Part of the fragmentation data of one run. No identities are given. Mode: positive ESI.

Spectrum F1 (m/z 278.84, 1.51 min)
218.2304 275
218.8415 920
220.7876 362
232.2336 362
251.0678 400
255.8668 346
260.1317 522
261.1075 999
273.1957 494
273.9625 284

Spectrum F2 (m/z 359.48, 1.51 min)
225.2467 97
226.1371 81
254.0796 550
255.1711 384
256.1756 999
270.1818 113
288.1731 126
300.1775 193
335.6830 215
343.9736 99

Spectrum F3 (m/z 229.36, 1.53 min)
88.0493 165
116.0755 285
126.0421 125
142.1138 999
151.8777 133
183.2060 159
187.0835 177
205.8525 456
214.7869 127
218.8652 179

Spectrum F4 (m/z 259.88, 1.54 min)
112.0146 141
200.0699 159
214.0713 500
235.9581 384
236.8438 999
242.0514 171
243.2219 120
244.0656 205
245.1726 122
247.8303 239

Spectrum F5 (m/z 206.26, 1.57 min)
70.9742 16
85.9874 193
93.9749 353
146.9129 999
170.0810 23
178.0640 21
182.7941 17
187.9540 39
200.7994 248

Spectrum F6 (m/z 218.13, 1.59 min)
82.9803 47
84.0864 19
97.9674 999
138.0619 62
168.1224 103
186.0328 73
194.9475 15
200.0838 174
201.1476 28
212.8704 53

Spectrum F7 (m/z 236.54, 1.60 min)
86.9922 156
98.0413 116
99.9949 470
144.0365 999
144.9573 163
217.7919 121
221.9156 384
222.7564 933
225.8017 111
230.8553 196

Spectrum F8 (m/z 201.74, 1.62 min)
60.0625 297
142.0896 585
143.0468 501
144.1028 657
155.0709 999
156.1019 288
170.0380 736
184.1471 608
194.0794 566
197.8958 415

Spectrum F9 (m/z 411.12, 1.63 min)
245.0049 218
249.0448 57
286.7994 53
304.9070 220
332.3651 61
364.8895 579
373.0646 393
375.0530 218
381.1250 92
382.4482 999

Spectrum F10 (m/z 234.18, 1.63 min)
82.9499 101
98.0838 999
175.1596 63
187.9105 80
202.1486 119
205.9873 70
210.2055 65
210.9937 117
216.1883 66
229.1281 89

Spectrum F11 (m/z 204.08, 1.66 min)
83.9396 73
84.9838 86
144.9742 88
158.0924 33
175.8015 58
180.9367 83
182.8463 58
186.1025 67
191.8259 999
194.9996 140

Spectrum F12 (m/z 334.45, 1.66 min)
230.1308 392
231.1660 984
266.0282 320
275.0732 999
298.0232 430
301.1759 639
304.2606 873
310.7006 542
316.1588 384
319.1931 564

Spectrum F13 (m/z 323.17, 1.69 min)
161.0443 149
174.9734 99
187.0865 715
217.1244 70
231.0149 443
277.0910 544
299.7029 999
304.8862 54
308.0116 64
316.7057 65

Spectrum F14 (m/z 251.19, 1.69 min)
148.9380 53
156.8390 54
160.8604 56
176.8069 56
204.9863 253
222.9003 999
227.8346 217
232.9708 782
240.2021 132
240.8053 91

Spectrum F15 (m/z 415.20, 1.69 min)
287.0511 110
347.0093 354
361.0300 56
363.9470 119
364.6612 473
378.9989 199
383.0103 999
395.8477 270
396.8225 381
400.3744 67

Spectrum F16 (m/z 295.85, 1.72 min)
144.1608 156
153.0458 459
222.1404 230
231.1617 152
263.2221 161
277.2472 579
278.2675 999
285.0553 224
286.7910 200
292.8834 134

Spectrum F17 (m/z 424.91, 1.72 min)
263.0390 82
286.9766 72
288.9005 86
319.0199 101
346.9323 624
361.1113 90
379.1314 361
393.1121 560
395.8035 159
396.7322 999

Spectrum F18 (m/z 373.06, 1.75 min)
196.9530 188
199.1193 298
242.1645 68
267.1427 86
270.2750 156
273.1591 65
301.8907 70
314.2723 81
327.2585 58
329.1376 999

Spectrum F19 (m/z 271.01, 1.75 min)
190.0703 179
227.0387 201
242.0551 216
242.9585 363
247.9480 593
252.9682 999
256.1366 206
256.9097 346
260.3254 292
265.7435 241

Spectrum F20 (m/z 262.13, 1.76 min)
216.0473 999
229.8174 347
233.9665 377
238.9165 583
239.9437 277
243.9441 805
244.8922 319
252.8114 370
256.0508 427
256.7764 407

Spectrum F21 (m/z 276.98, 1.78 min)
201.0735 274
217.0625 602
219.0291 297
235.1458 322
245.1424 646
248.9362 747
253.8564 696
259.0699 999
260.2242 449
262.9463 573

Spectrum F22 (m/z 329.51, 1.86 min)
242.0848 206
252.2002 95
267.1464 999
268.1796 93
270.1386 523
271.1119 85
293.1225 67
299.1154 280
300.3177 73
311.1581 124

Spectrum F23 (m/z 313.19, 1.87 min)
186.9947 53
204.8002 125
254.1513 999
255.0465 49
277.0087 100
289.9190 141
294.0762 108
294.9097 270
297.8482 88
307.2352 102

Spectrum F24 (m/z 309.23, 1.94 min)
231.0709 453
250.1393 25
258.1372 23
258.8105 135
260.1848 20
263.1565 999
265.1985 11
277.1541 74
291.1595 83
292.0722 19

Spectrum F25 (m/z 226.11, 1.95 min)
162.0447 999
176.0631 279
194.0169 925
197.9295 226
202.8154 529
208.2000 389
210.1402 289
211.1651 258
211.9375 351
216.9543 404

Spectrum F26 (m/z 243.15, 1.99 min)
153.0775 172
182.9756 53
189.0392 28
197.0818 716
211.1149 999
215.2593 121
216.0965 37
217.8744 29
223.1233 48
225.0773 834

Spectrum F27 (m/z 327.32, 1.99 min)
249.1792 689
250.8594 36
276.8430 334
282.0796 22
295.1699 42
303.3060 35
303.9207 99
309.0617 999
310.3160 25
312.6737 44

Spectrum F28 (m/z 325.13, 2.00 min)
279.1570 48
289.1089 25
293.0916 691
294.9980 25
301.7374 999
307.0620 114
309.0566 39
310.1940 37
310.9562 68
316.3525 40

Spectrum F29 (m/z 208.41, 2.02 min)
102.9201 164
106.9564 46
130.9174 999
131.9983 20
148.8528 480
164.0849 42
176.0794 36
184.9395 11
190.1042 50
202.7781 11

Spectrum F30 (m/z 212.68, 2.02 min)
162.1076 215
180.0092 209
181.0175 230
189.0946 621
191.2067 176
193.9387 373
194.8794 350
197.1925 164
200.7696 599
202.9619 999

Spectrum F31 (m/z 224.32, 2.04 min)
167.9381 83
200.8421 301
206.0106 411
206.9543 60
212.0557 80
212.9688 93
213.7611 103
214.8688 105
218.0889 235
218.8309 999

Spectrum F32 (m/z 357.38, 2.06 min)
223.1644 47
224.0995 64
225.1482 86
239.2082 50
254.1312 999
255.1087 94
268.1032 83
286.0796 106
298.0840 117
342.0310 47

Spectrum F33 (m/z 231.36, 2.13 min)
72.0050 118
84.0226 427
86.0984 295
125.9002 623
130.0089 999
153.8717 180
171.9399 954
203.0485 154
213.0176 306
219.0537 121

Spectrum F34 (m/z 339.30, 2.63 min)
236.2033 19
261.1046 999
262.1664 39
263.1904 27
280.1024 19
293.1425 939
294.2869 41
307.0490 20
309.2064 142
310.2744 37

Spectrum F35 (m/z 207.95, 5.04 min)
140.1592 284
148.1963 999
149.9906 203
151.1206 247
151.9532 372
176.0795 280
180.0088 518
190.2000 382
192.9805 211
204.1658 330

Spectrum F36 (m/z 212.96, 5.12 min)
95.0467 99
97.0482 311
114.1033 102
121.0737 134
136.0671 117
138.8348 141
177.1795 435
179.9631 103
185.1640 170
195.1140 999

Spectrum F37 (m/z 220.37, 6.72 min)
79.0532 75
102.9846 24
104.9127 999
106.0230 59
112.9965 77
140.9153 125
148.0672 66
166.0596 43
184.1101 152
202.0122 124

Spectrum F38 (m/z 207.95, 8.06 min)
104.8739 108
148.0666 999
164.8641 130
165.8390 56
170.9684 122
180.0980 81
184.9477 330
190.0943 199
200.9871 92
205.1086 210

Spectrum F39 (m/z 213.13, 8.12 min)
82.9890 90
94.9486 131
99.0397 86
116.1204 79
124.8886 83
149.1727 156
182.9967 111
185.2083 144
195.1914 999
197.8548 105

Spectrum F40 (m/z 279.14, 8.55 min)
148.8801 193
202.0044 10
204.1244 128
204.7630 999
223.0688 19
247.2368 241
261.2333 14
265.1086 98
273.1752 10

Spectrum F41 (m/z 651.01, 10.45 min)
461.3710 76
495.1298 98
535.2372 297
547.3308 175
558.9667 67
562.9043 113
614.8795 197
615.4922 450
632.5352 159
633.3348 999

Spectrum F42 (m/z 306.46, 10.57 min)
112.1085 26
124.0221 15
138.0615 19
152.1333 12
166.1355 666
180.1696 999
181.1716 111
288.0990 34

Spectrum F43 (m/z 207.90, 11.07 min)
137.0801 138
140.1425 108
148.1474 517
152.0307 439
163.8354 76
179.8219 448
184.9980 630
189.8992 256
199.1552 999
203.2213 92

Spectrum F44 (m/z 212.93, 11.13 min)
82.9221 128
95.0031 110
99.0199 258
135.0647 138
144.1913 98
153.1035 240
176.9656 270
188.9071 245
194.9830 999
204.2158 190

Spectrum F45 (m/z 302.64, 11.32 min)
244.1508 17
253.2172 407
256.0823 19
259.1670 49
266.9621 41
275.1494 48
280.1368 18
284.2351 17
293.1841 999
294.2328 47

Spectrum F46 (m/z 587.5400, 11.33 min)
275.0542 552
277.1281 999
278.1107 74
335.3082 46
489.3148 436
490.3977 111
495.3286 185
517.3411 297
518.3036 73
569.4103 102

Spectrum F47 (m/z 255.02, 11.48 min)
115.1465 273
128.9631 293
152.8434 250
155.1590 399
185.0867 469
199.0105 426
211.1020 493
213.2505 716
219.0289 911
237.2108 999

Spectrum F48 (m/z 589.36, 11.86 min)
275.0352 599
276.0630 40
277.1025 999
278.1031 75
335.3704 35
489.2996 490
490.4273 82
497.2950 133
498.4772 41
571.4137 95

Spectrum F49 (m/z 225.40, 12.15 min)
105.0877 173
109.0746 310
119.0267 262
127.0057 233
134.9578 213
179.1575 392
189.1959 535
193.2272 266
201.9190 266
207.1381 999

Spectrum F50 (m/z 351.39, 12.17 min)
195.0793 22
235.1043 368
236.2505 13
253.1019 174
281.1961 432
282.2068 24
315.2442 81
333.1451 999
334.2359 40
343.9238 11

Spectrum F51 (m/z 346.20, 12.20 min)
172.8684 999
209.7631 119
221.9570 116
272.2840 117
293.0417 523
310.6749 660
314.0036 378
328.2345 353
329.2693 120
337.2064 273

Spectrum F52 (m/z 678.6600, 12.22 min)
343.2545 111
344.1085 90
351.2925 999
563.0459 177
609.9758 100
635.8069 154
642.5798 134
646.5471 158
660.2872 258
661.3985 400

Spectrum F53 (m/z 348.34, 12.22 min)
275.2756 173
281.2125 208
290.1883 370
291.1468 25
293.1765 164
294.1682 18
330.2969 318
331.2629 43
339.2828 999
341.1343 24

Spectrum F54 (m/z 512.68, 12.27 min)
195.1321 181
212.7698 226
257.2379 219
275.3317 955
293.1464 999
339.3900 233
348.1372 922
349.2830 393
367.1860 187
494.2679 403

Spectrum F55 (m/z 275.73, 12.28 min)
130.9232 286
133.0193 492
144.9888 373
147.0852 480
159.0681 398
161.0990 416
173.0633 471
239.1508 493
257.1702 999
258.2448 404

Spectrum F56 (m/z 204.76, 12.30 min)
177.1618 75
184.2055 68
187.1144 58
189.2321 110
191.9827 203
197.1510 95
199.0278 74
200.1194 350
201.2517 999
202.8186 54

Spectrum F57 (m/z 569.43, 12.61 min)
409.2477 435
410.2887 78
441.2093 630
442.2945 85
451.3620 198
471.2935 832
472.2992 198
499.3178 999
500.2716 242
509.3317 126

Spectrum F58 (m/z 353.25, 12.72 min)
194.9901 41
235.1024 384
253.0927 142
282.7740 20
293.2614 22
293.9252 18
317.1744 90
325.7143 23
335.2775 999
336.2354 45

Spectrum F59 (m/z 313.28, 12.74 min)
90.9686 245
149.0269 624
238.2816 231
260.0670 257
277.0883 999
281.2315 144
287.1501 108
295.2032 275
296.0574 256
307.0748 75

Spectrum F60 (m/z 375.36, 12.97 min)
190.9606 24
259.1398 288
277.1845 224
287.1475 30
305.2087 370
306.2433 21
339.2412 38
354.6646 18
357.1839 999
358.1938 60

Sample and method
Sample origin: Okeania hirsuta
Study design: Extracts of the cyanobacterium Okeania hirsuta collected as several field samples were profiled by LC-MS/MS for GNPS molecular networking.
Title: Cyanobacteria, Okeania hirsuta
MassIVE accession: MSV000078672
